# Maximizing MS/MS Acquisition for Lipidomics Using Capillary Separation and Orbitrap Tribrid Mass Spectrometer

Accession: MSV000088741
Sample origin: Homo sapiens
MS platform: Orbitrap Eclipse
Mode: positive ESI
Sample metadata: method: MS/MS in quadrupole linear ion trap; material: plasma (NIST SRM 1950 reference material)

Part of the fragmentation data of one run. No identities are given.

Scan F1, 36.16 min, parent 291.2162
strong (>30%): 56.988 104.993 120.948 123.069 196.943
medium (5-30%): 54.917 59.058 68.943 84.986 95.025 101.069 107.074 109.101 111.062 135.103 163.069 177.052 213.086 217.008 231.155 235.228 273.065

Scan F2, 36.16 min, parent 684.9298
strong (>30%): 240.169 340.975 354.976 356.074 358.933 359.317 360.026 411.376 429.117 430.144 467.343 477.048 518.793 552.859
medium (5-30%): 73.016 109.126 299.280 426.798 439.367 468.911 476.668 621.047

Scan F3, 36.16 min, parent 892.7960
strong (>30%): 184.033 575.433 577.551 601.604 624.468 748.583 807.655
medium (5-30%): 102.138 110.976 146.973 149.041 339.170 435.535 449.187 506.032 513.175 593.270 598.511 617.760 623.512 821.342 874.941

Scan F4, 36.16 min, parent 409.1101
strong (>30%): 229.080 270.845 271.191
medium (5-30%): 54.894 56.981 68.990 71.058 81.029 97.013 109.039 121.129 145.082 195.958 241.128 285.104 293.258 352.838 353.214 356.973 363.006 373.249 391.365

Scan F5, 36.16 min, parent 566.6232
strong (>30%): 67.038 70.982 81.043 83.081 97.128 123.041 162.156 237.066 264.201 282.191 299.267 309.300 310.143 311.198 381.197 440.967 469.320 496.700 510.126 531.361 539.164 548.583

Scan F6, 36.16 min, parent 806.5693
strong (>30%): 184.101
medium (5-30%): 86.038 623.534 747.536

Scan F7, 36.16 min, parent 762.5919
strong (>30%): 184.125
medium (5-30%): 185.040 186.069
weak (<5%): 86.077

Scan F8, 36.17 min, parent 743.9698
strong (>30%): 183.992 286.245
medium (5-30%): 429.484 456.895 498.816 513.782 541.020 622.531 622.990
weak (<5%): 354.938 414.975 527.813 580.859

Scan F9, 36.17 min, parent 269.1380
strong (>30%): 56.978 99.042 99.969
medium (5-30%): 69.060 71.061 79.113 81.109 83.076 85.034 97.055 102.918 109.079 125.014 154.176 158.113 164.094 168.869 192.997 195.912 197.122 210.129 227.982

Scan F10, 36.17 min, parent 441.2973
strong (>30%): 159.080 352.149
medium (5-30%): 57.021 67.015 95.109 97.132 109.125 111.082 117.110 123.054 134.996 153.075 180.974 199.136 205.143 265.145 315.126 341.396 351.734 381.190 385.049 423.378

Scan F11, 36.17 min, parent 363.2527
strong (>30%): 56.981 149.012
medium (5-30%): 83.012 89.067 95.080 123.039 195.003 202.025 245.046 251.030 271.152 284.314 284.718
weak (<5%): 69.055 81.004 84.099 111.050 143.068 345.075

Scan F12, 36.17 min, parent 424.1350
strong (>30%): 99.112 353.989
medium (5-30%): 89.019 111.072 120.951 133.033 135.083 159.058 166.000 238.871 239.298 300.186 351.892 353.278 355.790 367.725 371.878 382.140 395.990 405.993
weak (<5%): 124.949 219.160

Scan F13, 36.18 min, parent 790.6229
strong (>30%): 184.085
medium (5-30%): 185.039 186.123 731.588
weak (<5%): 86.112

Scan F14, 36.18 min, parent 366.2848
strong (>30%): 56.956 71.052 81.014 84.992 88.044 95.008 101.056 331.333 349.327
medium (5-30%): 54.943 58.947 68.954 74.067 120.981 135.075 138.172 139.072 156.059 323.994 330.038 347.945 348.355

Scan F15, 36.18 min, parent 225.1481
strong (>30%): 54.965 104.983
medium (5-30%): 56.953 69.031 78.968 82.995 97.026 107.069 109.045 123.058 137.076 146.983 197.115 208.960 210.860
weak (<5%): 98.983 150.984

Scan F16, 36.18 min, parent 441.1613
strong (>30%): 99.021 102.085 353.049 357.693 371.925 382.322 399.925
medium (5-30%): 57.014 80.968 86.100 88.863 120.902 159.045 159.865 161.873 181.150 182.067 346.000 351.950 358.417 403.854 425.260

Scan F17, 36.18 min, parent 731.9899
strong (>30%): 184.164
medium (5-30%): 120.920 185.051 384.761 398.728 399.705 424.376 468.883 481.923 483.961 510.896 511.926 515.004 515.899 517.270 526.083 526.802 555.898 613.808 656.022 667.185 715.533

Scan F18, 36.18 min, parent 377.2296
strong (>30%): 105.011 223.132 336.192
medium (5-30%): 56.980 68.921 85.058 121.042 123.071 149.070 153.982 159.139 160.041 172.962 179.148 184.782 211.254 287.940 300.165 322.078 335.197 336.741 360.000

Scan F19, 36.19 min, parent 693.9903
strong (>30%): 510.004 524.895 551.987 633.965
medium (5-30%): 383.748 384.154 384.745 398.868 399.654 425.922 426.943 439.796 440.681 441.836 468.079 469.094 482.854 484.053 510.755 525.989 553.072 584.009

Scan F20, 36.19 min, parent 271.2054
strong (>30%): 228.985
medium (5-30%): 56.939 70.974 81.087 83.045 85.089 88.046 95.105 135.015 140.965 142.021 147.015 149.157 155.104 159.027 169.195 173.042 182.994 201.160 211.213 215.061 253.138

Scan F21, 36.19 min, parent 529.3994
strong (>30%): 104.032 184.032 512.390
medium (5-30%): 86.028 102.080 105.127 127.137 185.063 335.196 369.312 512.807 513.378
weak (<5%): 208.951 406.656 495.486

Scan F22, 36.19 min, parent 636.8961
strong (>30%): 282.312 283.324 486.891 513.904 619.663
medium (5-30%): 264.314 268.247 269.295 340.236 357.772 387.780 402.673 471.529 471.939 485.676 497.866 499.953 528.975 540.075 555.882 582.291 621.924

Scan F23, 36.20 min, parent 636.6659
strong (>30%): 264.302 282.283 337.317 339.302 470.826 601.528 618.692
medium (5-30%): 250.231 300.302 368.395 384.816 400.785 412.755 428.655 429.013 442.840 484.808 485.846 512.890 527.889 538.825 555.055

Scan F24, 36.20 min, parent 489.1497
strong (>30%): 105.009 123.104 411.156
medium (5-30%): 74.085 83.020 95.064 119.138 120.101 135.095 285.189 319.165 327.319 328.132 361.085 377.143 392.986 400.818 401.150 418.949 433.139 433.520 471.367

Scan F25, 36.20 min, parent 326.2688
strong (>30%): 57.027 58.966 71.017 121.018 165.021 241.961
medium (5-30%): 54.917 61.993 88.052 88.921 117.158 123.152 147.012 149.072 179.083 182.951 193.033 202.053 225.887 283.984 308.042 309.244

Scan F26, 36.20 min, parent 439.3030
strong (>30%): 327.093 383.146
medium (5-30%): 56.934 379.222
weak (<5%): 383.826

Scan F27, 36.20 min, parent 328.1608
strong (>30%): 221.075 225.028 238.995
medium (5-30%): 56.925 73.090 91.101 98.896 226.977
weak (<5%): 69.036 71.063 111.143 121.094 153.953 244.064

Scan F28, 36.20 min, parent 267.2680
strong (>30%): 56.992
medium (5-30%): 54.959 68.949 71.050 81.069 82.996 95.071 97.015 98.899 109.004 121.103 123.031 133.008 147.044 149.172 151.026 165.041 169.116 193.036 211.153 225.033 249.152

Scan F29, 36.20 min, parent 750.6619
strong (>30%): 146.919 184.064 453.448 575.499 626.587
medium (5-30%): 70.987 80.960 93.037 97.034 107.132 119.020 123.102 189.036 203.216 361.429 387.193 477.396 479.263 491.352 533.656 561.645 604.528

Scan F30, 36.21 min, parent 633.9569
strong (>30%): 264.268 265.227 383.753 425.919 467.861 509.937 551.952
medium (5-30%): 282.179 283.265 384.823 397.856 398.723 399.868 426.809 440.947 441.823 454.860 468.867 481.844 482.836 510.920 524.930

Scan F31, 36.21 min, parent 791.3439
strong (>30%): 184.121
medium (5-30%): 86.118 314.244 315.342 651.486 775.429
weak (<5%): 185.040

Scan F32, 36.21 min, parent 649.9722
strong (>30%): 423.707 465.876 507.809 522.918 550.027
medium (5-30%): 184.102 265.117 279.205 371.712 372.760 399.888 438.816 441.680 455.653 456.047 456.824 480.926 508.199 523.368 594.192 616.425 631.910

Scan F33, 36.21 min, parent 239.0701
strong (>30%): 56.983 73.097 89.019 91.088 105.023 221.124
medium (5-30%): 59.008 69.004 81.047 82.980 95.097 97.064 109.007 119.065 133.007 137.149 147.043 151.075 161.170 165.081 182.998 211.019

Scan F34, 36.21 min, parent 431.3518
strong (>30%): 167.034 360.791 361.154
medium (5-30%): 56.973 69.038 72.949 81.054 90.982 119.141 123.096 148.922 151.033 165.048 166.058 177.000 191.120 193.136 203.162 207.020 217.069 358.858 413.229

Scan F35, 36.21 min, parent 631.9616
strong (>30%): 262.168 264.063 353.889 357.044 381.804 382.849 396.007 397.924 423.713 424.185 439.963 441.726 465.789 467.040 481.014 481.884 507.754 508.741 522.949 550.030 631.963
medium (5-30%): 354.828

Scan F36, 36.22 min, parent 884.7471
strong (>30%): 184.032
medium (5-30%): 573.425
weak (<5%): 86.058 125.011 599.630

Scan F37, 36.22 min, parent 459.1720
strong (>30%): 73.048 149.023 159.047 167.057 220.977 222.009 224.992 226.030 239.027 240.062 295.995 299.068 299.989 383.269
medium (5-30%): 90.933 102.079 149.990 168.056 226.993 246.090 295.184 370.122

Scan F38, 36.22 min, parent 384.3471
strong (>30%): 328.187 357.028
medium (5-30%): 56.951 58.988 70.987 82.990 84.065 84.973 95.027 97.066 102.119 111.077 117.048 184.158 198.108 202.107 247.257 284.843 303.275 327.044 338.370 366.325

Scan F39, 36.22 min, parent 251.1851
strong (>30%): 56.930 58.970 101.044 196.043 224.007 234.160 234.978
medium (5-30%): 59.955 86.944 95.053 99.030 135.949 140.048 149.063 154.135 178.024 192.064 193.106 206.153 207.194 208.255 209.147

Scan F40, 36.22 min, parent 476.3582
strong (>30%): 148.971 166.970 221.070 225.022 239.048 295.116 299.065 369.126
medium (5-30%): 73.019 91.053 226.999 280.982 285.023 313.173 355.121 381.177
weak (<5%): 117.001 476.351

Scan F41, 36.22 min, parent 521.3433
strong (>30%): 104.064 184.084
medium (5-30%): 56.904 81.007 85.058 86.071 102.136 105.096 123.075 143.006 158.935 185.004 216.195 284.941 293.142 299.013 300.950 347.068 398.423 479.315 485.377 503.362

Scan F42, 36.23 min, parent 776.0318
strong (>30%): 384.814 426.801 468.838 483.803 510.965 514.921 542.938 579.032 592.031 605.926 715.970
medium (5-30%): 184.066 356.654 399.699 401.001 441.718 467.736 515.887 526.969 537.932 552.996 564.873

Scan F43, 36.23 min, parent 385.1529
strong (>30%): 167.036 223.072 225.020 226.992 241.086
medium (5-30%): 72.978 91.096 99.053 148.950 150.938 167.910 221.104 225.990 229.159 238.972 240.146 297.029 298.163 299.066 300.958 331.189 359.059

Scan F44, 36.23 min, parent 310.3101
strong (>30%): 56.985 59.017 83.079 95.053 97.044 101.009 293.178
medium (5-30%): 59.975 68.978 71.034 81.079 106.958 111.124 114.020 123.048 124.020 134.992 138.973 149.085 265.239 268.074 292.291

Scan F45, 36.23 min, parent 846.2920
strong (>30%): 184.057 220.985 225.052 239.040 286.279 295.118 299.028 369.126
medium (5-30%): 86.110 91.088 148.945 166.962 227.101 251.849 281.115 312.969 354.998 358.726 505.376 517.755 663.588 787.531

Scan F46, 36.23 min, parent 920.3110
strong (>30%): 221.134 225.077 239.080 295.118 298.934
medium (5-30%): 90.949 148.817 149.146 167.006 227.117 280.973 299.351 304.096 349.821 354.932 355.387 358.977 369.092 421.140 599.862 776.670 783.307

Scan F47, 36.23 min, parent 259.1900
strong (>30%): 56.983 99.130 101.005 111.094 123.034 149.060 175.121 203.101 217.089
medium (5-30%): 81.040 94.960 109.091 121.108 129.135 133.089 135.015 147.167 161.113 173.066 185.171 199.199 213.170

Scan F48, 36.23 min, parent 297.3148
strong (>30%): 54.939 224.970 227.013
medium (5-30%): 56.972 68.989 70.997 73.028 75.081 78.952 81.058 83.105 85.044 91.024 92.993 97.018 121.135 139.083 226.153 229.054 279.179 280.952 282.869

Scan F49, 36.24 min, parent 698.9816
strong (>30%): 221.019 224.979 239.085 240.065 295.135 296.160 298.959 299.971 370.091 635.013
medium (5-30%): 91.068 148.927 167.000 222.022 226.095 226.969 369.109 425.424 453.404 472.811 533.068 556.932

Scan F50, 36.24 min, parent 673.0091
strong (>30%): 380.736 422.989 464.798 465.287 507.022 521.836 549.013
medium (5-30%): 250.122 280.258 326.113 381.759 395.989 437.725 451.761 484.185 501.040 531.564 534.455 553.887 572.865 613.465 654.831

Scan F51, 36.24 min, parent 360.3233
strong (>30%): 54.929 95.019 98.956 100.090 109.097 128.996 134.993 163.013 179.134 185.134 301.054 343.146
medium (5-30%): 73.059 92.912 138.881 160.061 164.101 199.135 203.222 263.269 319.321 326.726

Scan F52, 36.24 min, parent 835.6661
strong (>30%): 184.049 652.621 776.645
medium (5-30%): 146.966 185.043 651.553 653.210
weak (<5%): 630.660

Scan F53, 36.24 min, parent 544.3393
strong (>30%): 184.103 355.081 485.319
medium (5-30%): 85.113 116.943 135.999 282.032 308.182 324.882 361.111 383.148 383.451 384.845 393.693 397.401 455.261 459.246 473.391 501.372 507.966 509.403 526.396

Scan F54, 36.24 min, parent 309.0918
strong (>30%): 58.954
medium (5-30%): 109.042 117.094 123.046 267.167 291.197

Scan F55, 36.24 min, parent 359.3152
strong (>30%): 99.036 100.127
medium (5-30%): 54.900 226.058 270.098
weak (<5%): 56.989

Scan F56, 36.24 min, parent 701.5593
strong (>30%): 184.048
medium (5-30%): 85.054 89.022 149.162 184.795 185.101 221.054 221.987 225.196 226.935
weak (<5%): 135.052 295.149 339.389 429.381 495.278

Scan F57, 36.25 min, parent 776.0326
strong (>30%): 428.905 443.783 470.792 512.824 516.678 517.067 544.928 580.982 608.002 718.001
medium (5-30%): 354.913 358.765 385.725 484.883 513.278 525.803 527.820 528.819 543.739 554.866 594.106 761.316

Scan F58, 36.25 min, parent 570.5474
strong (>30%): 66.932 69.037 71.046 81.043 83.087 85.015 95.027 97.049 254.216 272.292
medium (5-30%): 89.127 93.083 96.034 107.145 111.110 121.053 123.074 135.147 137.181 151.174 207.213 498.959

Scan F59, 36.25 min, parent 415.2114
strong (>30%): 119.095 120.142
medium (5-30%): 73.924 91.022 129.013 345.985
weak (<5%): 73.083 111.020 150.965

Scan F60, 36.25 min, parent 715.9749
strong (>30%): 384.860 426.799 441.864 468.832 510.888 514.780 542.913 578.946 606.037
medium (5-30%): 356.963 398.772 399.907 400.765 442.767 483.690 484.023 485.041 521.803 563.900 564.862 591.983 715.968

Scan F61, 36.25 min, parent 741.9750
strong (>30%): 184.126 410.728 425.699 452.793 494.897 509.881 536.913 618.899
medium (5-30%): 69.096 360.119 396.855 397.867 398.803 426.749 467.663 468.085 481.876 512.605 537.300 558.157 576.884 700.011

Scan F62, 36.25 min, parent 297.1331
strong (>30%): 225.075 227.060
medium (5-30%): 54.962 56.951 69.009 70.982 72.974 74.951 81.019 85.100 91.053 93.066 95.043 123.050 133.018 135.076 139.150 226.143 228.907 279.168 281.084 282.942

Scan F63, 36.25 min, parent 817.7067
strong (>30%): 184.007 185.035
medium (5-30%): 186.045
weak (<5%): 758.642
